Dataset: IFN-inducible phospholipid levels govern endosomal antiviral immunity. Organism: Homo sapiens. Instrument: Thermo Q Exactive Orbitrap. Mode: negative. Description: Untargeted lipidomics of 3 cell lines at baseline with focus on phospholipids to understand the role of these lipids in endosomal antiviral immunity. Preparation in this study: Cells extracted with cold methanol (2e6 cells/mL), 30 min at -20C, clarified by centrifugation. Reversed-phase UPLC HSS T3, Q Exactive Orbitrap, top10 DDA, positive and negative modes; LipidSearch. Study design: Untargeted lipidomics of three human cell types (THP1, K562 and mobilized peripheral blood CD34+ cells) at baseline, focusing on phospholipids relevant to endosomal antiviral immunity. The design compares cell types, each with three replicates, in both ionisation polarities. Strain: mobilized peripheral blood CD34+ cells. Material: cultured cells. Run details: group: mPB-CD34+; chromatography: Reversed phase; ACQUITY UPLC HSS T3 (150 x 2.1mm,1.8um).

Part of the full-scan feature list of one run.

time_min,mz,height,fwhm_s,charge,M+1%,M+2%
7.28,508.351,3.9e3,8,-,-,-
7.29,220.955,4.0e3,49,-,-,-
7.30,352.979,4.0e3,7,-,-,-
7.30,432.196,3.8e3,8,-,-,-
7.31,301.219,2.0e4,3,1,19,-
7.31,370.952,5.3e3,40,-,-,-
7.31,746.566,4.1e3,9,-,-,-
7.31,191.056,4.0e3,17,-,-,-
7.32,258.902,5.6e3,40,-,-,-
7.32,444.307,4.6e3,5,-,-,-
7.32,157.871,4.0e3,32,-,-,-
7.32,288.949,3.9e3,9,-,-,-
7.33,391.023,4.7e3,23,-,-,-
7.34,395.267,4.7e3,12,-,-,-
7.34,279.165,4.4e3,6,-,-,-
7.35,187.098,2.1e4,9,-,-,-
7.35,554.349,1.6e4,4,1,32,-
7.35,443.303,1.1e4,11,-,-,-
7.35,311.203,6.6e3,3,-,-,-
7.35,599.382,5.8e3,13,-,-,-
7.36,540.333,1.6e4,5,1,37,-
7.36,157.050,4.8e3,14,-,-,-
7.36,192.959,4.5e3,36,-,-,-
7.36,156.066,4.1e3,8,-,-,-
7.36,272.862,4.0e3,22,-,-,-
7.36,248.141,3.9e3,6,-,-,-
7.37,283.171,6.3e3,6,-,-,-
7.37,411.167,4.7e3,20,-,-,-
7.37,452.956,4.6e3,14,-,-,-
7.37,197.082,4.0e3,5,-,-,-
7.37,309.281,4.0e3,25,-,-,-
7.38,367.359,4.6e3,14,-,-,-
7.38,225.125,4.4e3,16,-,-,-
7.38,1380.996,4.3e3,9,-,-,-
7.39,433.336,4.6e3,10,-,-,-
7.39,205.928,4.3e3,24,-,-,-
7.39,344.981,4.3e3,11,-,-,-
7.39,204.114,4.2e3,8,-,-,-
7.39,180.879,3.9e3,3,-,-,-
7.40,384.968,4.2e3,3,-,-,-
7.40,243.180,4.0e3,6,-,-,-
7.41,173.082,1.5e4,9,-,-,-
7.41,157.872,5.0e3,17,-,-,-
7.41,244.898,4.0e3,17,-,-,-
7.41,820.607,3.8e3,6,-,-,-
7.42,366.995,4.0e3,6,-,-,-
7.42,339.328,4.0e3,6,-,-,-
7.43,255.248,5.9e3,6,-,-,-
7.43,537.169,4.8e3,18,-,-,-
7.43,579.216,4.3e3,8,-,-,-
7.43,166.993,3.9e3,4,-,-,-
7.43,339.292,3.8e3,6,-,-,-
7.43,164.895,3.7e3,11,-,-,-
7.43,317.891,3.7e3,12,-,-,-
7.44,519.151,4.6e3,12,-,-,-
7.44,279.165,3.8e3,8,-,-,-
7.45,162.067,4.1e3,10,-,-,-
7.46,210.932,4.9e3,53,-,-,-
7.47,508.351,5.2e3,5,-,-,-
7.47,421.933,4.7e3,11,-,-,-
7.47,461.099,4.5e3,8,-,-,-
7.47,232.062,4.3e3,39,-,-,-
7.48,299.260,2.8e4,19,1,23,-
7.48,439.275,2.8e4,4,1,20,-
7.48,160.072,5.0e3,49,-,-,-
7.48,228.169,4.7e3,41,-,-,-
7.48,246.982,4.6e3,24,-,-,-
7.48,311.136,4.0e3,27,-,-,-
7.49,209.155,4.5e3,23,-,-,-
7.49,523.332,4.2e3,6,-,-,-
7.49,200.137,4.0e3,19,-,-,-
7.49,221.082,3.9e3,12,-,-,-
7.50,457.367,1.4e4,6,1,27,-
7.50,443.351,1.3e4,5,-,-,-
7.50,448.139,6.0e3,5,-,-,-
7.50,325.313,4.8e3,120,-,-,-
7.50,158.893,4.5e3,14,-,-,-
7.50,297.208,4.2e3,33,-,-,-
7.51,277.218,3.0e4,4,1,21,-
7.51,339.328,4.0e3,8,-,-,-
7.52,192.856,3.9e3,7,-,-,-
7.52,425.183,3.8e3,16,-,-,-
7.53,599.323,2.3e4,4,1,28,-
7.53,1165.991,5.7e3,15,-,-,-
7.53,429.287,5.6e3,5,-,-,-
7.54,421.282,1.9e4,3,-,-,-
7.54,150.067,1.8e4,5,-,-,-
7.54,507.149,4.9e3,12,-,-,-
7.54,272.862,4.2e3,10,-,-,-
7.54,325.175,4.1e3,3,-,-,-
7.55,435.298,3.3e4,3,1,19,-
7.55,443.303,1.9e4,5,1,29,-
7.55,483.302,1.9e4,3,-,-,-
7.55,255.247,6.9e3,20,-,-,-
7.55,729.386,5.1e3,3,-,-,-
7.55,199.851,4.1e3,4,-,-,-
7.55,295.138,3.9e3,22,-,-,-
7.55,210.067,3.9e3,13,-,-,-
7.56,502.296,1.2e4,3,-,-,-
7.56,452.280,6.4e3,5,-,-,-
